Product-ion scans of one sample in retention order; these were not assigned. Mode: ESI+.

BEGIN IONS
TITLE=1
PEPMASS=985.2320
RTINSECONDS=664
167.0528 30
223.0652 21
225.0397 14
226.9526 8
239.0903 32
240.0980 12
285.0100 24
286.0082 8
295.0981 8
297.0814 14
299.0510 51
300.0662 12
301.0635 18
355.0665 100
356.0645 41
357.0699 23
359.0196 43
360.0284 22
361.0326 13
371.1011 38
372.0934 13
373.0486 12
373.0803 18
375.0833 9
415.0348 16
416.0348 8
418.9875 9
429.0905 24
430.0738 14
430.0954 16
431.0873 10
433.0468 8
445.1157 15
446.1260 8
850.7006 9
985.2231 68
END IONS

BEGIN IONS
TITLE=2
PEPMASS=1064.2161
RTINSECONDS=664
167.0349 1
167.0643 1
168.0502 1
221.0833 2
225.0376 3
226.9473 2
239.0710 2
239.0940 5
240.0950 2
299.0508 1
345.9844 1
357.0298 2
357.0774 2
420.9912 1
534.9583 2
536.9466 2
568.0721 2
669.9498 1
670.9570 2
671.9562 3
683.9970 2
744.9874 2
759.0659 1
848.0827 2
927.2538 5
928.1533 2
928.2419 4
929.1987 3
929.2584 5
930.2089 1
930.2501 3
931.2413 2
993.2183 2
1061.1724 1
1062.2686 2
1064.2203 100
END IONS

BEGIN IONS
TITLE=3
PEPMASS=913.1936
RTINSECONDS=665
167.0548 4
226.9398 4
299.0072 3
299.0745 5
300.0434 3
302.0543 3
355.0561 7
356.0614 3
357.0585 3
372.0415 3
372.1032 3
475.9594 4
494.9905 3
850.6868 4
913.2025 100
END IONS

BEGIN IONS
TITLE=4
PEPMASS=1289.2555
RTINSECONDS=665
135.0181 7
172.0349 5
248.9973 4
299.0486 4
355.0785 6
357.0760 4
360.0459 6
372.0770 4
541.1184 5
639.0964 5
640.0936 4
670.9802 4
717.0617 4
987.1930 4
1108.1866 6
1109.1725 4
1287.0778 5
1287.2516 75
1289.2471 100
END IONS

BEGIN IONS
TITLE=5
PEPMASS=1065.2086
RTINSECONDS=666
239.0904 3
927.2442 13
928.2472 14
929.2393 15
930.2349 8
931.2387 4
1063.2108 100
1065.2108 97
END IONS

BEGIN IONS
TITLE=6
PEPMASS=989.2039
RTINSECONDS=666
239.0968 3
299.0569 4
301.0567 4
356.0712 4
357.0695 6
358.0685 3
359.0214 6
360.0207 3
361.0205 3
373.0907 4
374.0874 3
430.1048 3
431.0916 4
850.6631 3
927.2580 4
985.1689 3
985.2333 7
986.2305 20
987.2178 79
989.2067 100
END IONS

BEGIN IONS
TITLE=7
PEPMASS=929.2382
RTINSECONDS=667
224.0671 3
299.0499 5
355.0657 7
356.0717 5
357.0297 3
357.0662 7
358.0541 3
360.0201 6
372.1039 3
375.0820 5
927.2429 87
929.2381 100
END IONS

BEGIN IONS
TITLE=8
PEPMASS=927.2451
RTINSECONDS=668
167.0524 7
223.0625 7
224.0697 2
225.0556 3
239.0977 3
281.0533 3
285.0057 7
287.0080 4
297.0780 3
299.0215 3
299.0616 13
300.0604 9
301.0557 5
303.0110 3
355.0688 23
356.0727 18
357.0673 14
358.0653 6
359.0310 13
359.9940 4
360.0302 8
360.9943 3
361.0274 6
371.0991 9
372.0958 5
373.0908 11
374.0701 3
374.1015 3
376.0785 2
429.0671 4
429.0929 4
430.0876 6
431.0841 5
432.0810 4
446.1238 2
927.2446 100
END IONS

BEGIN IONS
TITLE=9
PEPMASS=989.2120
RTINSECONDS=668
158.9587 3
167.0562 3
223.0550 4
225.0435 3
226.9480 5
299.0661 6
300.0664 3
355.0774 3
356.0639 3
357.0653 7
358.0627 3
360.0237 3
361.0387 4
363.0302 4
373.0817 4
376.0761 4
541.1332 3
850.6902 3
927.2486 3
985.2263 8
985.3006 3
986.2127 11
986.2975 4
986.9608 4
987.2134 80
989.2092 100
END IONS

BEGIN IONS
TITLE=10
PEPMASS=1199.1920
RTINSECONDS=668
167.0486 8
226.9370 6
239.0945 7
287.0073 6
401.1090 8
475.1063 7
927.2462 7
929.2613 5
1063.2056 9
1064.1815 12
1065.2090 8
1066.2024 6
1197.2053 72
1199.2003 100
END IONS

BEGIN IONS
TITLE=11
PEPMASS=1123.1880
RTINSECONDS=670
107.9573 4
132.1015 7
167.0494 6
181.0781 4
225.0445 4
239.0856 7
240.0971 7
296.0977 4
299.0389 4
359.0286 6
371.0810 4
402.3202 4
418.9716 5
541.1198 6
772.0616 4
923.1138 4
987.0707 5
987.2151 18
988.0886 5
988.1584 8
988.2068 19
988.2545 11
989.2302 20
990.1982 9
991.2162 6
992.1548 4
995.1210 4
1121.1877 6
1123.1853 100
END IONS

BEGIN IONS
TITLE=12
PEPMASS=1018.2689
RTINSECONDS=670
167.0470 6
223.0007 5
223.0596 7
226.9510 9
237.0793 16
238.0708 6
239.0863 16
285.0179 19
285.9837 5
297.0722 5
299.0627 17
300.0149 5
300.0496 10
301.0578 12
355.0667 33
356.0725 30
357.0647 18
358.0716 10
359.0293 14
360.0338 10
361.0220 8
371.0999 6
372.0991 5
373.0789 13
374.1049 6
415.0361 8
429.0921 7
430.0697 8
431.0823 11
447.1280 5
475.0058 5
564.0877 5
639.0656 5
1015.2399 6
1016.3487 6
1018.2610 100
END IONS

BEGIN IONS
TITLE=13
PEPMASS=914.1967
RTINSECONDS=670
223.0623 10
226.9439 8
299.0393 8
355.0594 8
356.0179 8
437.1831 8
610.9614 8
631.4601 7
872.7038 8
910.5286 8
912.2180 7
914.2002 100
END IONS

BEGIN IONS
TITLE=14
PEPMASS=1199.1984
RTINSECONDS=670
239.0965 7
475.1199 5
615.1245 6
1060.1246 7
1064.2318 6
1065.1855 6
1196.2300 6
1196.3171 6
1196.9558 5
1197.0471 8
1197.2068 78
1199.1903 100
END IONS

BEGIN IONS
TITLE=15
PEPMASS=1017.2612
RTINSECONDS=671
167.0485 7
168.0501 3
223.0605 3
225.0374 5
237.0769 33
238.0765 10
239.0817 8
240.0938 4
241.0928 4
281.0498 4
297.0711 3
299.0589 18
300.0571 11
301.0602 8
355.0694 24
356.0661 23
357.0607 12
358.0730 4
359.0279 18
360.0250 5
361.0223 9
371.0983 13
372.0752 6
372.1040 8
373.0882 14
374.0816 3
375.0763 7
429.0793 13
430.0869 7
431.0845 6
432.0834 7
445.1206 4
446.1181 3
447.1190 3
640.0670 3
1017.2593 100
END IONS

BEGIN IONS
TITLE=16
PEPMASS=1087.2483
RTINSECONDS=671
135.0183 18
239.0912 12
285.0355 21
299.0561 11
359.0517 11
373.0734 14
374.0645 9
447.0909 31
448.0967 13
467.0629 11
467.0982 31
468.1078 12
469.0977 14
521.1119 76
522.1130 37
523.1030 20
541.1198 82
542.1163 43
543.1201 45
544.1176 13
595.1287 19
596.1329 16
597.1320 11
615.1437 24
616.1298 16
617.1365 11
1017.2627 100
1018.1205 10
1018.2669 81
1019.2644 79
1020.2566 43
1021.2599 35
1082.2573 14
1083.2202 13
1083.2573 15
1084.2332 20
END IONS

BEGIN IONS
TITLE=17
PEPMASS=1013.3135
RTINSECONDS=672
167.0524 17
223.0628 14
225.0367 9
237.0312 9
237.0789 85
238.0761 22
239.0879 29
240.0799 11
281.0522 6
285.0076 13
297.0766 12
299.0569 60
300.0505 14
301.0614 13
311.0927 9
355.0690 100
356.0669 42
357.0666 28
358.0583 6
358.9718 7
359.0288 70
360.0186 14
361.0212 18
362.0234 6
371.1010 37
372.0965 17
373.0782 20
374.0855 10
415.0244 9
429.0838 47
430.0934 18
431.0793 13
445.1238 19
446.1223 9
447.0968 7
503.1097 11
END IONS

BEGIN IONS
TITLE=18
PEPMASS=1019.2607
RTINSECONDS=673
135.0190 4
167.0576 3
169.0510 4
223.0611 5
225.0355 5
226.0480 3
237.0763 7
238.0762 8
239.0680 4
239.0897 7
240.0753 3
240.0986 4
242.0880 3
283.0442 3
297.0666 3
299.0635 10
300.0641 7
301.0542 5
355.0684 13
356.0755 9
357.0431 4
357.0708 5
358.0664 8
359.0289 5
359.0642 4
361.0329 4
373.0804 3
375.0819 5
429.0740 4
430.0888 8
431.0857 4
449.1023 4
639.0887 7
1016.9785 3
1017.2645 85
1019.2573 100
END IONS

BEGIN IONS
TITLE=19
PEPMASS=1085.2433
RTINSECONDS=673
135.0133 14
151.0152 11
209.0388 17
239.0804 12
285.0246 15
359.0580 22
373.0713 27
447.0913 41
448.0897 11
467.0777 19
468.0938 16
521.1068 58
522.1081 25
523.1175 17
541.1182 54
542.0798 16
542.1168 38
543.1095 24
595.1260 27
596.1246 15
615.1079 21
615.1371 25
639.1071 15
1017.1070 11
1017.2604 73
1018.2518 70
1019.2555 96
1020.2649 49
1021.2748 22
1080.1687 13
1080.2219 22
1080.2832 13
1081.2236 95
1082.0797 15
1082.2358 100
1083.2338 66
END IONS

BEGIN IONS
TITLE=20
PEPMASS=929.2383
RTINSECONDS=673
239.0928 8
299.0586 11
302.0451 6
355.0540 9
356.0585 5
360.0445 6
374.0968 6
489.0432 5
927.2516 49
929.2459 100
END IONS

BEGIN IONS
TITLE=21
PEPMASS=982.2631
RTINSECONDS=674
167.0270 5
167.0541 36
223.0594 33
224.0581 7
225.0419 16
227.0099 5
239.0913 37
240.0903 8
281.0444 7
285.0100 12
295.0955 8
297.0729 17
298.9750 7
299.0603 90
300.0587 20
301.0648 11
303.0166 6
355.0210 17
355.0668 100
356.0317 10
356.0677 26
357.0645 16
359.0260 50
360.0231 12
361.0225 11
371.1017 41
372.0858 6
373.0793 24
374.0855 8
415.0291 8
416.0346 8
429.0825 40
430.0891 9
445.1050 11
503.1128 6
608.9863 5
END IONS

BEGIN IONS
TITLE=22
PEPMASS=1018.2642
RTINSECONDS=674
158.9242 7
167.0561 18
225.0454 10
237.0781 26
238.0465 9
238.0865 11
239.0640 13
239.0968 15
285.0144 12
297.0758 7
299.0626 33
300.0567 14
301.0502 8
303.0198 10
355.0652 32
356.0724 19
357.0536 14
358.0633 10
359.0399 11
360.0307 12
361.0257 27
371.0899 9
372.1125 11
373.0758 8
373.1023 8
374.0901 24
375.0913 10
429.0663 9
429.0987 10
430.0862 10
431.0765 11
433.0659 7
639.0964 12
641.0849 7
861.1525 8
1018.2712 100
END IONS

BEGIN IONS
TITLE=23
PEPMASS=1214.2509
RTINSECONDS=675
97.0408 5
184.8869 4
226.9518 5
239.0861 10
285.0393 5
541.1284 4
718.1266 4
1055.0968 4
1057.1018 5
1077.2872 4
1078.2662 7
1079.2581 8
1211.2546 36
1212.1615 15
1212.2609 48
1214.2441 100
END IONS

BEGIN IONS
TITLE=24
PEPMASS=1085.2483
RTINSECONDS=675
135.0141 10
209.0435 15
239.0986 20
285.0396 10
355.0621 10
359.0585 14
467.0934 12
521.0784 23
521.1226 11
522.1102 16
540.9960 9
541.1227 48
542.1271 17
543.1036 11
595.1376 10
615.1340 18
689.1725 11
995.1268 9
997.0548 9
997.1557 9
1017.2685 53
1018.2648 58
1019.1691 9
1019.2577 43
1020.2616 19
1021.2709 13
1080.1178 9
1080.2458 31
1081.0577 15
1081.1187 20
1081.2385 100
1082.2490 100
1083.0684 11
1083.1207 19
1083.2212 62
1085.2380 28
END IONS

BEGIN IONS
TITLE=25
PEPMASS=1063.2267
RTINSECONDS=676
149.0431 2
167.0528 4
221.0839 2
223.0459 3
224.0388 3
226.0440 2
227.0421 2
238.0716 2
239.0952 6
240.0889 4
241.0942 2
299.0654 5
300.0674 2
355.0801 2
356.0784 2
360.0285 2
415.0408 2
418.9991 2
429.0964 2
480.9582 2
759.0052 2
760.0430 2
847.1113 3
927.2631 6
928.2576 6
929.1695 2
929.2543 3
930.2568 3
991.2422 2
992.2336 4
1060.1904 2
1060.2644 3
1061.1971 3
1061.2678 4
1061.3149 2
1063.2246 100
END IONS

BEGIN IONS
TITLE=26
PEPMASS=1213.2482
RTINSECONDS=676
149.0333 4
153.0342 4
225.0407 7
239.0558 4
239.0918 8
355.0750 8
357.0381 4
431.0777 6
460.9185 4
491.0844 6
492.9771 4
538.9106 4
565.0986 4
924.1211 4
1079.2651 4
1209.2509 6
1210.2472 7
1210.9985 4
1211.1123 6
1211.2698 52
1213.2527 100
END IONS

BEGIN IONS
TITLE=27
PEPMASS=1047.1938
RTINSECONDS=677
147.0785 8
158.9588 6
167.0538 12
181.0787 6
239.0912 11
240.0855 8
241.0876 6
299.0554 17
300.0652 12
301.0731 6
355.0732 14
356.0797 12
357.0605 7
357.9914 6
358.0349 6
361.0299 8
371.1084 13
373.0934 8
415.0406 5
417.0226 5
423.9824 6
430.0942 7
490.0844 6
492.0384 6
536.9528 6
549.0684 6
551.0198 6
742.9767 5
976.2548 6
1047.1858 100
END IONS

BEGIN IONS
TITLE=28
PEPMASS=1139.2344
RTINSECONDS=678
1135.2744 2
1136.2567 2
1136.8228 2
1137.2427 66
1139.2334 100
END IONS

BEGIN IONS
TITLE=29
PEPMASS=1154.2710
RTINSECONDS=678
224.0547 4
226.9441 4
239.1009 6
281.0504 4
299.0464 4
355.0806 5
415.0407 6
555.0115 4
989.2371 4
1017.1725 4
1017.2260 9
1017.2728 10
1017.9567 4
1018.2768 15
1019.1701 5
1019.2627 10
1020.2481 8
1020.2878 8
1151.2430 11
1151.2799 13
1152.1798 10
1152.2843 26
1154.2617 100
END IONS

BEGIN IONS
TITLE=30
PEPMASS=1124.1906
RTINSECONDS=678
149.0316 6
167.0492 8
225.0466 7
239.0892 14
240.0752 6
299.0640 13
430.0641 9
470.1055 5
479.9469 6
489.0541 6
565.0754 13
744.9269 6
987.0291 11
987.2019 50
987.2443 35
988.0999 7
988.2269 53
989.2261 50
990.0957 9
990.1469 10
990.2262 28
991.2149 16
992.2292 9
1009.2073 7
1010.2065 6
1121.0786 6
1121.1985 10
1122.1591 7
1122.2147 14
1124.1891 100
END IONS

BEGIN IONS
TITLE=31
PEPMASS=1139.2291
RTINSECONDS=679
239.0993 4
1135.2729 2
1136.2255 3
1136.9989 4
1137.2393 65
1139.2305 100
END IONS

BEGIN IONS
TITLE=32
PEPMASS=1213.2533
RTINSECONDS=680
116.0520 2
221.0827 3
225.0488 3
227.0357 2
239.0879 4
299.0771 2
357.0576 3
359.0433 3
371.1025 4
373.0741 3
373.1086 3
467.1019 5
475.0159 3
541.1119 3
565.0811 3
641.0408 3
655.1325 2
1151.2710 2
1209.2083 3
1210.0908 3
1210.2787 6
1210.3455 3
1211.2629 62
1213.2458 100
END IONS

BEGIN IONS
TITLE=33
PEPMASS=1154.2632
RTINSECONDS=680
226.9589 3
239.0947 6
355.0516 3
371.0893 3
1017.2703 4
1019.2565 3
1151.1378 8
1151.2932 61
1151.9628 3
1152.2926 100
END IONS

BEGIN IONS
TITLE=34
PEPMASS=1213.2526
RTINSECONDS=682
208.9825 2
221.0568 3
239.0978 5
299.0665 5
300.0605 2
355.0724 5
359.0295 2
359.0678 2
373.1104 3
420.9944 2
431.0821 3
467.0876 4
474.9857 2
541.1037 10
542.1456 3
549.0231 2
565.0817 4
566.0269 2
567.0782 3
581.1217 4
615.1345 6
655.1390 4
729.1318 3
1151.2821 9
1152.2692 4
1155.1567 2
1209.2478 2
1209.3065 2
1210.2074 2
1210.9559 5
1211.0570 6
1211.2711 65
1213.2501 100
END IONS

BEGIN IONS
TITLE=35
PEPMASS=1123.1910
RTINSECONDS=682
147.0661 29
225.0417 28
237.0849 31
239.0897 32
241.0970 27
283.0403 29
302.0627 26
372.0936 30
987.2078 100
988.2206 60
989.2302 100
990.2200 75
1118.2740 28
1119.2416 28
1119.2997 32
1121.0558 31
1121.1744 56
1121.2273 76
END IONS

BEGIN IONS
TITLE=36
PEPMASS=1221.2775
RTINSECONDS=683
211.0183 7
285.0406 7
355.0668 5
467.1017 31
468.1059 11
469.1020 6
541.1231 100
542.1250 48
543.1201 37
544.1156 10
545.1160 5
581.1175 13
582.1130 10
615.1428 30
616.1460 24
617.1413 12
655.1331 37
656.1361 19
657.1340 15
658.1344 9
689.1611 7
690.1685 6
729.1531 12
730.1690 6
731.1516 6
1151.2927 38
1152.2864 42
1153.2892 41
1154.2957 23
1155.3073 17
1156.2953 7
1175.2834 5
1216.2413 6
1217.2303 8
1218.2374 7
1219.2537 6
END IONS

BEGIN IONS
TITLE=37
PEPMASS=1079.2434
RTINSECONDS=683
167.0530 4
239.0926 6
285.0148 4
295.1005 3
303.0206 3
489.0365 4
1075.2020 3
1076.2378 4
1076.9163 4
1076.9694 3
1077.0311 5
1077.1158 8
1077.2738 47
1079.2473 100
END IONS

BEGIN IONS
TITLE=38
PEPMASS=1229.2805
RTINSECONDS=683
239.0823 10
301.0387 7
355.0755 7
371.0983 7
467.1079 12
468.1088 7
470.1213 9
507.0712 8
534.9474 8
541.1282 14
542.1127 12
543.1222 15
544.0482 8
544.1176 32
545.1406 18
546.1313 7
564.9589 7
616.0840 9
620.1669 7
657.1622 11
658.1345 14
659.1035 10
660.1036 8
694.1546 8
749.1016 11
1156.2338 9
1156.2928 20
1157.1964 8
1157.2798 16
1157.3405 13
1158.2992 16
1159.2407 12
1226.2867 8
1227.2920 100
END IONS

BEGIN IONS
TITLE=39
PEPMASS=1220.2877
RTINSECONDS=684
285.0378 11
467.1062 34
468.1074 14
469.1013 7
507.0921 5
540.9993 5
541.1248 100
542.1275 45
543.1263 31
544.1297 9
581.1179 12
582.1171 6
615.1434 33
616.1447 18
617.1448 14
618.1352 4
655.1400 34
656.1381 23
657.1372 18
658.1305 5
689.1662 7
690.1704 4
691.1626 5
729.1669 12
730.1551 6
731.1557 7
1151.2919 44
1152.2955 48
1153.2982 45
1154.3008 30
1155.2955 18
1156.2919 5
1215.2291 5
1216.2352 10
1217.2283 8
1218.2363 9
END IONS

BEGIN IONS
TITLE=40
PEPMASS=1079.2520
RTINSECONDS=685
167.0452 4
239.0962 3
299.0583 5
833.0945 2
990.1934 3
1075.2720 3
1076.1792 3
1076.2861 4
1077.0281 4
1077.2661 52
1079.2502 100
END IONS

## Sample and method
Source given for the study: animalia
MS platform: maXis
Preparation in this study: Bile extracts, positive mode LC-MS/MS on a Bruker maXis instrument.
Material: bile
Method: positive mode LC-MS/MS, maXis
Study: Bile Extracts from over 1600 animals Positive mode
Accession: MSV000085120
